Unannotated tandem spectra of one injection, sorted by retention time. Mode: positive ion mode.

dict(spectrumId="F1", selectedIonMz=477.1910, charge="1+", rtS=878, msms={121.9943: 5.9, 137.0189: 6.7, 153.9625: 6.6, 307.0976: 10.7, 309.1066: 8.6, 431.1868: 9.9, 449.2001: 6.8, 459.1825: 13.5, 460.9747: 6.0, 477.1910: 100.0})

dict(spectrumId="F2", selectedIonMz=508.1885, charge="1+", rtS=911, msms={126.0923: 5.0, 150.8197: 7.0, 184.0729: 100.0, 223.0633: 36.2, 225.0420: 15.2, 281.0550: 8.1, 285.0099: 16.3, 292.0029: 6.1, 299.0614: 72.5, 355.0687: 10.5, 359.0294: 7.5})

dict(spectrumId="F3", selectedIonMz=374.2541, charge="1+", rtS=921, msms={99.0441: 100.0, 263.8228: 71.2})

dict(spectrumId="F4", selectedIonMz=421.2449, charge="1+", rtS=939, msms={91.0726: 3.4, 149.0227: 11.6, 150.0264: 10.8, 151.0284: 5.8, 207.1366: 7.9, 212.1065: 3.9, 235.1193: 4.1, 236.1263: 9.5, 253.1294: 7.4, 263.1147: 4.1, 291.1941: 100.0, 357.8342: 4.5, 375.2504: 11.1, 376.2597: 34.7, 387.8669: 4.1})

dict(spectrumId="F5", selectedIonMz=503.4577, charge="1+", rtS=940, msms={86.0469: 3.3, 86.9606: 3.5, 115.9116: 4.0, 123.1164: 28.6, 162.8833: 3.2, 188.8559: 3.6, 291.1048: 3.5, 295.1679: 3.7, 327.7985: 3.3, 364.3213: 32.5, 430.3118: 2.7, 430.3681: 100.0, 503.4575: 26.5})

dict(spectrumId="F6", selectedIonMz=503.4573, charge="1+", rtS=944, msms={123.1165: 29.0, 261.0093: 5.5, 364.3217: 29.9, 430.3680: 100.0, 503.4559: 25.6})

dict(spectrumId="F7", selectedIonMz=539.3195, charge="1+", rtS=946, msms={92.1126: 4.6, 156.9256: 5.0, 281.2937: 11.1, 282.2793: 34.4, 283.2823: 89.7, 284.2852: 52.9, 300.3082: 6.2, 301.3126: 7.3, 434.7476: 4.7, 539.3196: 100.0})

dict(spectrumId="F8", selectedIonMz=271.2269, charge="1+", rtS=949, msms={85.1465: 15.3, 111.0552: 16.1, 173.4998: 100.0, 173.5185: 77.9, 197.2919: 15.8, 200.3224: 16.3, 225.0527: 20.5})

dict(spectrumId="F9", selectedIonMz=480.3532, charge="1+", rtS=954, msms={95.0855: 5.7, 107.5724: 3.8, 173.5050: 34.6, 308.2948: 23.0, 339.2890: 100.0, 365.6227: 5.3})

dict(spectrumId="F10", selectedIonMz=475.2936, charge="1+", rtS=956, msms={129.9820: 6.5, 153.1772: 6.9, 178.0817: 5.0, 227.2515: 5.7, 236.7867: 5.9, 251.0463: 90.4, 307.1090: 100.0, 363.1722: 69.6, 432.9329: 6.7})

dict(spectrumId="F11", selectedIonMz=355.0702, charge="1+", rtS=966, msms={91.0569: 50.8, 112.9813: 3.2, 267.0010: 4.2, 268.9785: 24.9, 285.0096: 100.0, 303.0200: 10.9, 308.8985: 6.5, 355.0728: 3.3})

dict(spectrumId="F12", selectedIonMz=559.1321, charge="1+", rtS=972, msms={420.3844: 13.7, 486.4314: 56.9, 523.8383: 9.5, 547.8895: 10.4, 559.1312: 100.0})

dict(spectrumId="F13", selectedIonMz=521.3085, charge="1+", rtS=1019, msms={88.4140: 6.3, 90.8239: 5.3, 104.1062: 26.5, 128.4208: 5.3, 148.5190: 8.9, 173.5018: 12.4, 173.5159: 7.7, 184.0728: 100.0, 337.2734: 60.2, 410.5804: 5.5})

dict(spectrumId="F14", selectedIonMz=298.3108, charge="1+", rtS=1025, msms={102.0911: 5.7, 298.3102: 100.0})

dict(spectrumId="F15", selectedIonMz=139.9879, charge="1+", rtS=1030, msms={81.0448: 3.7, 82.0653: 3.2, 83.0601: 2.0, 95.0601: 4.1, 97.0759: 2.3, 98.0713: 18.6, 98.0963: 2.2, 98.9614: 10.9, 112.0874: 2.2, 116.9720: 100.0, 122.0715: 9.2})

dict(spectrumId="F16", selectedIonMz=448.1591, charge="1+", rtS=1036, msms={382.1001: 32.0, 384.1176: 14.0, 402.1266: 71.7, 420.1370: 100.0})

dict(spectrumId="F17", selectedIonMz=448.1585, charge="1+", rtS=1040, msms={380.0825: 12.8, 382.1004: 37.3, 384.1166: 20.5, 388.0229: 5.0, 400.1131: 10.3, 402.1266: 67.6, 420.1374: 100.0})

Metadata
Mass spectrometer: Orbitrap Fusion
This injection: run type: pooled QC; method: HSS T3 reversed-phase LC, positive ESI, Orbitrap Fusion
Dataset: Sorghum Root Metabolomics
Repository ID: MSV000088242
